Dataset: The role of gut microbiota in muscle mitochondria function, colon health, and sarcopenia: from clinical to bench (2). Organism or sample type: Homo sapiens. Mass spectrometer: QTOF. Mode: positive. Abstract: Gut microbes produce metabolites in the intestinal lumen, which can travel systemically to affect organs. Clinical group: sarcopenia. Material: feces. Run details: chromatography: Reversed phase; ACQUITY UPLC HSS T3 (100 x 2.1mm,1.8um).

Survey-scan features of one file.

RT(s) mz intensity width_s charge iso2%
145 350.134 2.4e3 3 1 -
145 322.212 1.9e3 3 1 -
145 204.077 2.4e3 4 - -
146 222.088 1.3e5 3 1 1
146 154.042 7.7e3 3 1 34
146 443.167 6.8e3 3 1 -
146 134.060 3.0e3 4 - -
146 200.047 9.9e3 3 1 24
147 279.207 3.8e3 3 1 -
148 201.075 2.5e3 3 - -
148 223.058 2.5e3 3 - -
149 181.072 6.2e3 2 1 -
149 459.146 5.7e3 10 1 -
150 311.073 5.9e3 3 1 -
150 121.029 2.9e3 3 - -
150 192.138 2.3e3 4 1 -
150 187.181 1.9e5 3 1 -
150 86.097 1.1e4 4 1 -
150 170.154 4.9e3 4 1 -
150 323.196 3.4e3 3 1 -
150 306.118 2.1e3 3 1 -
151 380.137 2.3e3 3 1 -
152 258.218 8.3e3 3 1 -
152 100.076 7.1e3 3 1 -
152 226.155 2.9e3 3 1 -
152 196.095 1.8e3 3 - -
154 366.130 1.6e4 3 1 3
154 264.160 4.7e3 3 - -
154 303.227 1.8e3 3 1 -
154 228.123 5.1e3 3 1 10
154 314.207 1.6e3 4 - -
155 238.082 1.9e3 3 - -
157 385.110 3.5e3 3 1 -
157 319.135 1.6e3 3 1 -
157 245.186 3.7e3 3 1 -
158 253.068 2.0e3 3 - -
158 349.089 1.9e3 3 1 -
158 139.039 1.9e3 3 - -
160 305.157 1.2e4 2 1 -
160 300.201 5.9e3 2 1 -
160 283.175 5.8e3 2 1 -
160 350.135 2.2e3 3 1 -
160 246.080 1.9e3 3 - -
161 319.151 1.5e3 3 1 -
161 170.056 3.9e3 3 - -
161 281.086 2.4e3 3 1 -
161 325.175 2.2e3 4 1 -
161 202.083 2.0e3 3 - -
161 307.201 1.8e3 5 1 -
161 259.104 1.8e3 3 - -
163 339.191 2.2e3 4 1 -
163 201.160 1.9e4 3 1 -
163 223.142 7.3e3 3 1 -
163 145.134 2.7e3 3 - -
163 369.115 1.5e3 3 - -
164 215.082 1.6e3 5 - -
165 371.265 2.1e3 2 1 -
165 270.091 1.8e3 3 - -
166 114.092 3.8e3 3 - -
166 245.186 6.2e3 3 1 -
166 362.123 1.5e3 6 1 -
167 156.102 1.6e3 19 - -
168 423.125 2.3e3 4 1 -
168 418.170 1.6e3 3 - -
168 335.171 4.7e3 3 1 -
169 298.097 4.2e3 3 1 -
169 144.081 1.8e3 4 - -
170 196.097 5.3e3 3 - -
170 310.147 2.2e3 3 1 -
170 214.108 3.9e3 3 - -
170 182.082 2.0e3 3 - -
171 130.159 2.4e3 4 - -
171 218.175 8.0e3 3 1 -
173 221.165 2.1e4 3 1 -
173 344.228 9.4e3 2 1 -
173 349.183 7.3e3 2 1 -
173 327.201 2.5e3 2 - -
173 335.161 2.4e3 3 1 -
176 234.133 3.5e3 2 - -
176 256.116 1.7e3 3 - -
176 171.092 3.0e3 3 1 -
176 144.081 2.9e3 4 - -
176 217.098 1.7e3 3 - -
177 263.139 2.2e3 3 1 -
177 169.077 2.0e3 6 1 -
179 266.175 8.1e3 3 1 -
179 271.238 1.7e3 3 - -
180 148.076 2.0e4 3 1 -
180 195.088 1.4e4 3 1 -
180 336.228 2.3e3 3 1 -
180 245.186 3.4e3 3 1 -
181 185.129 5.3e3 3 - -
181 269.149 1.8e3 2 - -
181 207.109 1.6e3 2 - -
182 225.123 4.0e3 2 1 -
183 110.065 1.3e4 3 1 -
183 82.071 2.4e3 3 - -
183 185.097 2.4e3 3 - -
184 273.218 4.2e3 3 1 -
184 229.097 1.8e3 3 1 -
185 388.254 8.4e3 2 1 -
185 393.209 5.1e3 2 1 -
185 231.113 3.6e3 3 1 -
185 158.096 2.2e3 3 - -
185 185.107 2.4e3 3 1 -
186 194.154 2.6e3 3 1 -
187 239.139 1.7e3 3 - -
189 387.155 2.2e3 3 - -
189 100.076 1.7e3 3 - -
190 488.154 2.3e3 3 1 -
192 266.175 1.9e3 4 - -
194 158.118 5.1e3 3 - -
195 432.280 7.7e3 3 1 -
195 437.235 3.5e3 2 1 -
195 215.175 1.5e4 3 1 -
195 237.157 6.7e3 3 1 -
195 145.134 2.4e3 3 - -
196 274.144 1.8e3 4 1 -
200 235.182 8.7e5 5 1 1
200 86.097 4.1e4 4 1 -
200 257.163 2.8e3 4 - -
202 188.128 3.4e3 3 1 -
202 170.118 3.7e3 3 1 -
202 156.102 2.2e3 4 - -
203 476.306 7.3e3 2 1 -
203 481.261 3.1e3 2 1 -
203 323.109 2.6e3 3 - -
203 247.058 1.5e3 2 - -
204 163.076 2.3e3 3 - -
205 321.094 5.9e3 2 1 -
205 206.129 4.9e3 3 1 -
208 279.207 5.9e3 3 1 -
208 560.326 1.5e3 3 1 -
209 323.110 2.4e3 3 1 -
209 209.081 1.9e3 3 - -
211 520.332 6.7e3 2 1 -
211 525.287 2.8e3 2 1 -
212 267.120 5.1e3 3 1 -
212 121.102 2.1e3 3 - -
212 209.117 2.1e3 4 - -
212 146.060 1.6e3 2 - -
212 227.127 1.5e3 5 - -
214 253.147 1.8e3 3 - -
215 604.352 2.1e3 3 1 -
216 269.174 2.0e3 3 1 -
218 564.358 5.6e3 2 1 -
218 347.233 2.7e3 3 1 -
218 569.313 2.0e3 2 - -
220 347.157 1.7e3 5 - -
220 325.175 1.6e3 6 1 -
221 170.118 1.1e4 5 - -
221 156.102 4.9e3 5 1 -
221 188.128 4.7e3 5 1 -
221 138.092 3.0e3 5 1 -
222 450.154 3.1e3 4 1 -
222 229.191 2.7e3 4 - -
222 648.378 2.1e3 2 1 -
222 335.233 3.3e3 4 1 -
223 265.105 2.5e3 3 - -
223 186.113 4.0e3 3 1 -
224 608.384 4.2e3 3 1 -
224 613.339 1.7e3 3 - -
227 692.405 1.6e3 3 1 -
230 652.410 2.5e3 2 1 -
232 325.162 1.9e3 2 - -
232 385.219 1.5e3 4 - -
234 235.107 3.2e3 3 - -
234 257.090 2.8e3 3 - -
235 696.435 1.8e3 3 1 -
236 464.225 1.7e3 4 1 -
236 339.192 1.6e4 3 1 2
236 196.097 1.5e3 4 - -
237 229.191 3.3e3 2 1 -
240 325.175 4.6e3 5 1 -
240 347.157 4.0e3 3 1 -
241 164.071 3.8e3 3 - -
241 238.107 2.4e3 3 - -
241 260.089 2.0e3 3 - -
241 378.154 1.5e3 4 - -
242 158.118 5.0e3 3 1 -
243 349.249 1.3e4 3 1 -
245 146.060 1.9e4 3 1 -
245 130.065 3.8e3 3 1 -
248 243.091 3.2e3 3 - -
249 359.157 3.7e3 5 1 -
249 182.081 2.8e3 11 - -
249 337.175 2.4e3 5 1 -
250 383.216 1.5e3 5 1 -
250 606.369 1.9e3 4 2 -
251 608.846 1.5e3 4 2 -
251 611.342 3.7e3 4 1 -
253 628.382 2.0e3 4 2 -
253 630.859 1.9e3 4 2 -
255 650.394 1.7e3 4 2 -
255 652.873 1.5e3 4 2 -
257 186.113 4.3e3 2 - -
257 218.212 1.6e4 3 1 -
258 383.217 3.3e3 3 1 -
258 674.886 1.6e3 4 2 -
259 637.322 1.5e4 3 1 5
